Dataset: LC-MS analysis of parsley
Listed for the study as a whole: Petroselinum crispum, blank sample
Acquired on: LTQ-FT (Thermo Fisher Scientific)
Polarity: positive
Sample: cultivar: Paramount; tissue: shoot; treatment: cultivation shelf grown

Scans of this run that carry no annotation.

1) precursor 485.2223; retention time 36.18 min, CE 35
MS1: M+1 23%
m/z	Abundance
143.912	83
147.102	7
149.190	6
152.035	9
160.961	100
164.972	8
169.930	7
307.130	9
311.068	14
322.142	17
323.042	19
325.146	27
335.142	7
340.753	21
459.384	18
468.739	10
469.349	40
478.400	9

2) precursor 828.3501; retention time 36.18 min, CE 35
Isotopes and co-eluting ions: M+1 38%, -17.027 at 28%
m/z	Abundance
359.838	17
455.138	25
477.394	16
491.397	18
596.092	26
644.853	54
651.506	29
655.441	31
664.569	18
666.252	16
675.333	25
707.199	18
738.552	24
742.330	19
778.912	19
784.632	29
810.478	100
811.654	18

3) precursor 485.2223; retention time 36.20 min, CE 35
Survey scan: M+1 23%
m/z	Abundance
148.119	16
163.078	16
288.188	16
305.357	18
306.248	17
308.087	12
310.340	11
319.700	12
320.933	38
321.921	41
324.207	11
338.952	41
340.006	35
396.781	13
442.362	10
467.753	27
468.420	100
477.010	13

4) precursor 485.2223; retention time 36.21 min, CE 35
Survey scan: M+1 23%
m/z	Abundance
144.016	100
146.986	30
149.058	11
161.027	88
307.048	18
308.232	9
320.829	16
322.153	20
323.107	29
325.201	39
335.150	24
338.913	28
340.109	15
341.057	22
399.317	9
441.131	10
443.403	22
469.219	47

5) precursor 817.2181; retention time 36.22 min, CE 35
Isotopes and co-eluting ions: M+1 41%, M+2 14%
m/z	Abundance
287.090	100

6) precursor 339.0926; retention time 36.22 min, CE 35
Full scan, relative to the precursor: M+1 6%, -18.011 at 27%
m/z	Abundance
162.896	3
177.046	14
218.112	3
249.960	3
253.972	2
269.727	2
295.015	4
319.366	2
321.275	17
322.198	100
330.301	2

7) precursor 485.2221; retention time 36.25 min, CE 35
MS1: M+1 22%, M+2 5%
m/z	Abundance
147.078	20
148.100	5
162.858	13
305.031	22
306.135	12
308.168	14
309.153	28
320.330	28
321.008	53
321.971	13
322.843	11
337.663	5
338.950	100
339.969	14
353.259	5
441.010	5
467.168	20
468.307	23

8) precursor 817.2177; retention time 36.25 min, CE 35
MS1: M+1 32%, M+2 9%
m/z	Abundance
287.101	100

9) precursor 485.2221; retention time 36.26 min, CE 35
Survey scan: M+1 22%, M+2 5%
m/z	Abundance
143.975	55
147.047	17
161.010	52
303.100	15
307.152	22
310.800	25
320.816	26
322.017	13
322.923	53
325.128	100
335.234	32
338.808	26
339.890	25
341.006	47
443.323	22
465.115	16
468.405	18
469.291	36

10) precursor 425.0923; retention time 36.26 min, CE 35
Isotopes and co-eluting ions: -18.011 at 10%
m/z	Abundance
231.076	22
248.946	19
261.072	11
262.123	15
270.162	14
279.041	8
303.029	36
319.243	9
337.194	92
343.174	26
344.098	9
352.040	53
378.205	7
379.192	19
381.205	9
388.981	57
406.420	54
407.172	100

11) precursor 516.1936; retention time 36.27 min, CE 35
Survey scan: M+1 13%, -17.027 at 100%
m/z	Abundance
230.994	50
248.957	29
275.171	7
287.034	13
292.262	12
302.831	9
304.997	73
310.243	16
317.194	7
354.260	8
389.024	49
406.428	35
407.086	76
424.235	10
424.877	100
443.347	49
472.310	78
480.936	8

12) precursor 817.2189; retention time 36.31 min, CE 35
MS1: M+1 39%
m/z	Abundance
287.076	100

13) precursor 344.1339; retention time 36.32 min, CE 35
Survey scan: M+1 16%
m/z	Abundance
146.975	69
165.013	100
180.124	11
181.970	7
308.854	18

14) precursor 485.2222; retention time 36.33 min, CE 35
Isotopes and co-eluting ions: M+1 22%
m/z	Abundance
146.940	6
160.997	5
307.383	4
309.093	5
311.117	5
320.690	5
321.788	5
322.778	16
324.693	14
325.315	100
335.147	29
338.878	4
340.057	6
340.925	11
440.737	6
443.258	9
468.658	4
469.354	21

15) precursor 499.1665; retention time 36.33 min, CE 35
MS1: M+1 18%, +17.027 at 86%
m/z	Abundance
173.150	21
191.114	100
273.249	2
291.273	4
337.259	2
352.296	3
365.187	5
367.172	3
409.798	3
463.181	2
480.424	9
481.360	14

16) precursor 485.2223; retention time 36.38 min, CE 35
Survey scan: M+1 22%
m/z	Abundance
307.959	16
309.025	14
321.932	12
322.890	6
324.290	6
325.233	100
335.114	38
336.215	7
339.872	6
341.293	5
395.817	5
443.243	22
451.306	7
459.047	6
468.279	38
469.311	19
470.129	12
477.465	6

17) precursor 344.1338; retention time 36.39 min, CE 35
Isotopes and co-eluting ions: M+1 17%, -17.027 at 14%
m/z	Abundance
147.050	73
164.973	100
180.089	11
181.902	8
308.140	2
309.019	17
326.283	3

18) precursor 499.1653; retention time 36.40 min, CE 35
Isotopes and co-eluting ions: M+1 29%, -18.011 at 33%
m/z	Abundance
173.055	29
191.216	100
261.066	5
276.192	5
291.081	6
317.202	5
337.231	5
350.169	5
367.249	6
412.281	17
417.847	8
436.914	6
454.454	5
455.432	5
463.193	15
480.699	13
481.383	33
490.657	6

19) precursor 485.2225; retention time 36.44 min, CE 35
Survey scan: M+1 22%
m/z	Abundance
307.191	3
308.150	2
322.958	3
325.217	100
335.154	2
339.010	3
339.949	2
443.167	4
468.266	4
469.270	4

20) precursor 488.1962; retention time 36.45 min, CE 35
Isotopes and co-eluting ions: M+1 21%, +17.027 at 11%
m/z	Abundance
145.046	23
152.036	8
214.966	8
259.254	8
274.171	30
277.172	10
295.017	10
323.153	43
325.361	14
326.234	36
335.247	12
341.222	100
359.171	53
375.273	12
413.305	19
444.175	8
469.335	23
470.296	92

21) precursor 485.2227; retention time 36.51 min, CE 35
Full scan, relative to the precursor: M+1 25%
m/z	Abundance
144.942	7
146.955	47
162.969	28
305.045	38
308.141	6
309.007	28
321.084	100
323.263	8
333.128	24
335.193	55
338.362	7
338.963	89
353.152	7
439.228	7
441.315	9
466.399	10
467.163	35
469.177	6

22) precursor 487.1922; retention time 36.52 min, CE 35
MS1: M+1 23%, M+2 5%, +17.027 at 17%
m/z	Abundance
145.033	10
274.045	19
295.271	9
310.032	24
323.133	36
325.103	34
326.225	50
335.153	9
341.219	100
359.149	35
406.471	9
413.139	18
442.866	7
443.830	8
452.216	11
457.432	7
470.364	85
479.043	7

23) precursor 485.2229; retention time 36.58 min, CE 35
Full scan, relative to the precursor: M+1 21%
m/z	Abundance
145.170	10
146.911	26
162.999	14
275.165	6
305.037	19
309.081	17
319.798	8
320.956	61
322.293	7
333.244	42
335.183	100
338.102	8
338.914	78
353.034	15
441.075	14
466.414	12
467.209	31
468.299	7

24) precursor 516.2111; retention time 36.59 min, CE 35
m/z	Abundance
231.086	36
248.784	24
283.048	19
287.050	6
302.973	18
304.986	40
336.413	6
337.113	12
340.136	6
370.970	7
389.001	51
406.305	13
406.954	85
424.115	16
424.828	100
480.750	9
497.221	6
498.360	10

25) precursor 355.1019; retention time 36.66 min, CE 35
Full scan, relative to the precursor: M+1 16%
m/z	Abundance
144.939	4
162.965	100
193.078	23
337.055	7

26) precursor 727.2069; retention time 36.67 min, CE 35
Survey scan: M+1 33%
m/z	Abundance
271.145	100
313.155	2
367.255	3
403.169	5
415.056	7
433.147	51
475.261	2
564.527	8
565.266	57
577.237	6
595.180	11
690.864	2
708.561	4
709.219	10
717.919	2

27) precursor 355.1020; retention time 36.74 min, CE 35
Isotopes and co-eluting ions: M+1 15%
m/z	Abundance
145.053	3
162.970	100
193.004	26
337.196	8

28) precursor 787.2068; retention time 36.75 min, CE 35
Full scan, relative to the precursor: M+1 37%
m/z	Abundance
287.116	100

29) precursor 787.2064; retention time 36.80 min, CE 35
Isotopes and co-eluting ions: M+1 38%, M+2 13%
m/z	Abundance
287.078	100

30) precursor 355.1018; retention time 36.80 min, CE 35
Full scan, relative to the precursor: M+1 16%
m/z	Abundance
144.948	3
162.965	100
193.006	42
337.095	11

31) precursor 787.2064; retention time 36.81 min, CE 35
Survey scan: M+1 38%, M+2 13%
m/z	Abundance
287.133	100
288.084	14

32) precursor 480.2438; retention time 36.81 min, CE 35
m/z	Abundance
248.998	18
282.993	12
295.033	31
317.086	49
318.158	100
349.212	24
361.277	53
402.679	19
403.283	73
421.068	15
422.049	13
433.199	19
434.009	29
444.459	27
445.348	11
462.332	39
463.270	66
471.300	15

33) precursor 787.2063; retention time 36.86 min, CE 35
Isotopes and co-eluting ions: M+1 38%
m/z	Abundance
287.056	100

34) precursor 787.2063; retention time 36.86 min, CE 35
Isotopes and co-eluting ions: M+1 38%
m/z	Abundance
287.107	100
288.105	16

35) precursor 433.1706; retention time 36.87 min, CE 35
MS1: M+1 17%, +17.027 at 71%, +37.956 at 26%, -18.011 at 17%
m/z	Abundance
127.065	14
139.111	44
157.117	29
167.065	28
172.997	31
184.976	33
230.976	24
258.891	14
271.142	27
276.953	30
319.051	10
329.165	21
373.135	72
379.098	11
387.182	19
397.059	36
414.453	34
415.179	100

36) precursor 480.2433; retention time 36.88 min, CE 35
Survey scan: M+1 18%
m/z	Abundance
151.153	11
282.944	25
295.050	46
317.153	70
318.105	100
349.156	33
361.129	76
375.260	9
403.116	73
417.230	9
422.028	82
433.341	13
434.228	19
436.289	11
444.086	20
445.153	18
462.144	54
463.219	43

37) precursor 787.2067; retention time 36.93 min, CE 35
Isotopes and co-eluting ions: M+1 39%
m/z	Abundance
287.067	100
288.153	17

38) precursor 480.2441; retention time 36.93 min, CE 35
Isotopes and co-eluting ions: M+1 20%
m/z	Abundance
259.131	24
283.028	23
294.980	63
312.762	10
317.051	63
318.135	100
347.034	8
349.307	13
403.162	22
413.911	16
420.240	9
422.217	51
434.149	12
435.143	8
444.180	9
461.387	11
462.210	37
463.297	12

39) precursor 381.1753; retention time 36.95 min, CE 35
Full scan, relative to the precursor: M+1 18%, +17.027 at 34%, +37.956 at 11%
m/z	Abundance
129.143	54
173.105	53
277.129	17
280.989	8
291.238	10
318.246	28
320.248	14
327.071	11
335.211	15
344.123	12
344.872	9
353.251	41
354.323	12
357.136	9
362.211	100
363.252	83
364.178	18
366.014	9

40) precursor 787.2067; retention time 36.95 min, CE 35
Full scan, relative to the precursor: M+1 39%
m/z	Abundance
287.123	100
288.104	63
289.111	11

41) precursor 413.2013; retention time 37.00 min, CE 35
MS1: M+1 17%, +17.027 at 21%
m/z	Abundance
163.059	8
233.017	6
250.214	6
251.026	25
259.162	7
280.255	8
280.952	100
287.037	6
295.022	5
331.920	4
367.014	19
368.229	6
377.166	13
394.468	7
395.220	34
396.167	5
398.444	5
404.371	7

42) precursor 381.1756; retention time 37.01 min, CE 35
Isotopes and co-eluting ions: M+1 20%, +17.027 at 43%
m/z	Abundance
128.983	71
254.985	16
278.985	23
280.968	21
290.853	27
308.305	20
312.335	16
320.166	25
321.214	31
334.897	59
336.362	12
337.306	61
345.301	19
353.193	60
362.273	100
363.240	96
364.171	13
371.796	50

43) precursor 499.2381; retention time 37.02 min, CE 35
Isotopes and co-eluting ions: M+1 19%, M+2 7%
m/z	Abundance
142.952	4
255.951	6
301.086	3
318.011	10
321.055	7
326.900	4
338.891	12
351.117	3
352.254	13
367.083	7
412.285	6
428.362	6
433.158	4
454.864	3
461.270	34
463.199	10
480.532	6
481.258	100

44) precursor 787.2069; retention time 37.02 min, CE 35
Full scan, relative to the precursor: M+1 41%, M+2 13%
m/z	Abundance
287.151	100
288.090	62
289.035	22

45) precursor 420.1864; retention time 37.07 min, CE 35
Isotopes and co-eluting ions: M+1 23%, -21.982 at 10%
m/z	Abundance
126.984	4
132.986	4
150.033	5
174.990	3
204.979	6
222.961	61
234.975	3
241.036	22
252.873	11
258.178	15
258.858	55
270.233	8
270.965	27
277.042	6
284.096	3
288.189	7
295.015	100
401.341	6

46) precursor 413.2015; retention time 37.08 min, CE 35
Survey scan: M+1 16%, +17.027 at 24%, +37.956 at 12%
m/z	Abundance
187.119	12
203.096	6
229.112	8
250.266	10
251.061	34
280.242	14
280.961	100
295.203	7
334.085	7
340.188	6
346.787	9
359.155	6
366.934	28
369.138	9
372.020	6
377.151	21
394.300	35
395.197	83

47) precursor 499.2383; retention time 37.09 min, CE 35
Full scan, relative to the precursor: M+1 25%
m/z	Abundance
256.209	13
283.110	6
300.995	11
318.057	22
320.657	9
321.324	9
323.066	13
338.907	15
352.213	23
367.083	7
402.808	10
412.351	9
437.709	9
439.308	8
461.051	17
463.178	22
480.377	7
481.252	100

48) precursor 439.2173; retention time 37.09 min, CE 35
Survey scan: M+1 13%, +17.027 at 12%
m/z	Abundance
229.063	6
259.194	7
277.090	15
289.016	16
307.124	32
318.232	11
325.199	11
354.218	10
359.402	13
378.174	7
393.090	10
395.374	24
403.229	15
409.323	8
420.359	39
421.187	100
422.264	18
430.123	20

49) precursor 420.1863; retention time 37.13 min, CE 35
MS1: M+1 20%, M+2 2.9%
m/z	Abundance
133.083	7
150.068	3
174.973	3
204.929	6
223.050	42
240.234	7
240.949	17
252.938	7
257.822	5
258.829	53
270.229	5
270.888	23
276.984	4
288.070	8
294.883	100
401.358	4
402.087	7
402.757	22

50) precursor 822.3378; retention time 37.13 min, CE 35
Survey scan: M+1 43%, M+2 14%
m/z	Abundance
574.348	30
621.472	28
627.289	24
711.830	52
717.857	33
742.388	34
744.629	41
748.011	25
749.585	30
751.600	100
764.485	29
767.069	29
775.770	54
778.299	97
784.798	32
797.216	39
804.229	69
806.941	23

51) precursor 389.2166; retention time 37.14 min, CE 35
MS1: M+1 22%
m/z	Abundance
133.167	3
149.094	3
163.130	6
173.199	9
191.036	36
209.164	18
227.158	100
371.208	6

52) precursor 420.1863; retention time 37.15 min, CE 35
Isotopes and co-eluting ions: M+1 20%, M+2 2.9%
m/z	Abundance
149.858	4
222.989	45
224.081	12
240.056	4
240.840	19
252.949	7
258.942	36
259.824	5
270.247	4
270.848	17
272.003	5
276.938	4
288.119	4
294.857	100
295.996	19
402.418	31
403.198	21
404.012	5

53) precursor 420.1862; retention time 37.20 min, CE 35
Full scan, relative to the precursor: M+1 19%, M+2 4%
m/z	Abundance
126.992	3
132.952	6
150.054	3
174.981	3
205.054	6
223.036	51
239.982	7
240.950	22
252.241	3
252.877	8
258.777	68
270.871	27
276.932	5
288.210	6
294.324	24
294.987	100
402.139	11
402.873	26

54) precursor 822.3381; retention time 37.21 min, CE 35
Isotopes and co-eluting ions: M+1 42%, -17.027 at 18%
m/z	Abundance
454.276	27
482.129	22
598.919	26
689.603	37
690.272	29
703.815	28
711.966	66
714.160	37
734.382	26
757.611	62
774.569	39
778.413	95
781.566	28
788.805	52
797.189	47
800.235	50
804.300	100
807.051	93

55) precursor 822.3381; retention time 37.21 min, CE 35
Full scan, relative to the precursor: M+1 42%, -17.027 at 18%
m/z	Abundance
599.325	25
708.327	14
712.328	21
748.518	40
749.991	21
751.588	85
752.244	100
757.181	22
765.712	27
770.081	16
771.819	16
775.920	33
776.540	24
779.842	15
789.908	16
797.705	16
800.928	34
803.948	19

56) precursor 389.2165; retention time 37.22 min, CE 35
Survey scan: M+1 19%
m/z	Abundance
133.089	2
149.018	3
163.200	5
173.114	9
191.071	37
209.065	19
227.035	100
371.288	4

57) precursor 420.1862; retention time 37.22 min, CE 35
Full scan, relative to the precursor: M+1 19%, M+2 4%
m/z	Abundance
150.012	5
204.933	6
223.072	39
224.065	29
240.743	25
241.863	16
252.969	5
253.927	5
258.894	59
259.917	16
270.838	17
271.969	18
287.979	6
294.049	15
294.962	100
295.995	63
402.692	37
403.711	31

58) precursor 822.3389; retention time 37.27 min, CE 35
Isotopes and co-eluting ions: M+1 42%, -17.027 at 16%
m/z	Abundance
288.274	31
432.312	29
452.737	10
478.412	13
574.307	11
579.445	26
659.668	11
675.135	19
689.893	32
690.606	39
693.232	9
711.869	100
736.080	27
751.378	22
778.618	63
779.327	44
784.469	35
804.125	11

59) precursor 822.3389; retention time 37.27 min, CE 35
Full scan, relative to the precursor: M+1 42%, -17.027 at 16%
m/z	Abundance
549.406	12
598.853	11
621.452	10
637.296	17
665.544	18
712.212	36
721.931	14
736.746	21
748.085	42
751.705	100
752.681	14
766.095	12
772.299	22
774.980	21
775.782	32
778.566	11
784.532	11
805.064	31

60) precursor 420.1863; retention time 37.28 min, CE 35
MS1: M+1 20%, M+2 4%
m/z	Abundance
150.078	9
178.991	10
222.934	26
224.033	45
241.027	20
241.900	15
258.222	19
258.957	45
259.878	39
270.758	26
271.942	19
276.915	8
294.221	10
295.006	100
296.019	77
402.243	12
403.365	58
404.128	16

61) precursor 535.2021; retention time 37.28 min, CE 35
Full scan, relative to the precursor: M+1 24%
m/z	Abundance
287.180	78
294.688	12
359.373	18
373.293	19
377.400	12
387.104	17
426.683	17
442.028	16
444.847	14
470.835	11
473.310	20
489.232	15
491.224	24
499.094	15
511.092	14
515.557	34
516.390	62
517.270	100

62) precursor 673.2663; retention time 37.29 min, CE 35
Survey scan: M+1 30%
m/z	Abundance
315.254	42
319.338	28
402.993	26
420.969	32
440.124	20
463.200	25
483.177	46
497.188	43
515.112	22
517.518	27
541.077	38
544.395	37
558.546	22
626.995	33
629.455	100
640.039	53
654.313	38
655.578	52

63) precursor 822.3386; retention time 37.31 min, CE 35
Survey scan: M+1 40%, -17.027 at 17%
m/z	Abundance
509.103	22
654.766	31
656.759	20
704.569	25
705.866	24
707.931	37
748.162	49
749.370	28
751.730	98
752.467	73
756.407	18
765.967	41
773.797	50
776.052	35
776.935	24
779.528	83
799.109	27
804.850	100

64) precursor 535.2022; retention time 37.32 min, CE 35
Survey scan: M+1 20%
m/z	Abundance
257.260	19
285.128	21
287.091	82
301.324	18
308.351	15
359.235	26
373.353	29
380.446	16
443.917	25
455.691	14
461.196	14
489.345	14
491.252	28
497.895	20
514.827	14
516.353	70
517.241	100
518.281	19

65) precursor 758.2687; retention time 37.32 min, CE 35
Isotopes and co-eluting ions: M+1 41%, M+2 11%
m/z	Abundance
287.128	100
288.187	65
294.154	4
346.264	5
355.253	7
492.346	3
495.097	4
510.496	7
514.490	5
524.207	8
560.163	3
597.440	9
622.974	7
626.690	7
667.597	3
684.763	7
714.465	10
722.695	4

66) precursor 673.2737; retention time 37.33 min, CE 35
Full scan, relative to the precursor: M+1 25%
m/z	Abundance
238.964	16
275.254	15
343.912	25
356.115	13
411.276	15
424.246	75
425.145	27
471.651	46
474.544	14
497.585	23
540.085	27
542.678	20
587.655	29
597.428	15
629.189	100
637.573	52
640.067	23
655.565	27

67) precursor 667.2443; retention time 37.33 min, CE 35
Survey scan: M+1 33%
m/z	Abundance
233.075	17
309.110	21
338.172	20
490.155	18
494.289	43
501.350	20
504.321	20
511.121	26
547.405	26
549.143	22
563.406	34
574.215	27
589.961	23
622.620	29
623.244	26
648.862	87
649.500	100
658.748	55

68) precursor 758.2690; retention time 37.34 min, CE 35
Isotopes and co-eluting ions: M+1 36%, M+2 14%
m/z	Abundance
226.800	5
287.170	100
288.228	24
428.132	4
487.479	2
499.244	3
500.347	2
527.467	5
552.192	2
554.237	3
582.455	4
596.476	2
645.443	3
698.242	6
714.423	2
739.821	16
740.539	11

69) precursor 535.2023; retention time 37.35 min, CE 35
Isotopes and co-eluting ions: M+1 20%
m/z	Abundance
287.035	100
295.003	9
329.176	27
359.141	20
369.978	13
405.492	10
430.745	33
470.335	13
475.237	10
487.234	10
490.511	17
491.236	8
499.196	16
505.153	9
516.184	66
517.335	52
524.332	9
525.799	31

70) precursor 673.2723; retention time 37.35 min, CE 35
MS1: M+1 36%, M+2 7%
m/z	Abundance
301.199	21
346.013	22
366.102	23
369.418	39
398.461	29
475.038	47
511.373	34
513.837	36
517.370	24
540.458	21
541.077	43
549.679	32
568.661	29
599.663	39
607.097	28
629.375	54
630.709	21
655.192	100

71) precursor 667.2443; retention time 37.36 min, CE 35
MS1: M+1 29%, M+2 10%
m/z	Abundance
287.310	48
437.251	41
449.375	94
463.463	49
465.961	96
486.129	93
491.336	100
493.268	54
505.211	46
509.288	53
529.237	40
534.497	30
566.377	45
623.056	47
630.362	54
635.321	32
648.646	97
650.713	54

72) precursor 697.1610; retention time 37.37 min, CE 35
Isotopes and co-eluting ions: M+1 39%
m/z	Abundance
287.096	100
329.176	7
431.144	2
449.111	63
517.201	6
535.060	21

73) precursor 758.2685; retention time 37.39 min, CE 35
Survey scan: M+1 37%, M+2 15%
m/z	Abundance
244.039	9
281.171	16
287.112	88
288.048	100
431.374	10
475.459	8
500.326	8
505.153	8
577.632	31
595.414	22
609.413	19
643.363	8
674.282	8
686.597	11
722.349	13
731.566	23
740.327	33
741.888	29

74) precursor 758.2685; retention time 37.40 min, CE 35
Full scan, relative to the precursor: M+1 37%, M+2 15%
m/z	Abundance
288.266	61
289.100	90
402.930	16
412.197	8
420.962	7
432.360	12
440.792	14
543.696	11
583.433	9
589.065	5
597.041	12
628.788	9
667.353	19
676.497	27
715.564	13
727.093	21
732.602	20
741.051	100
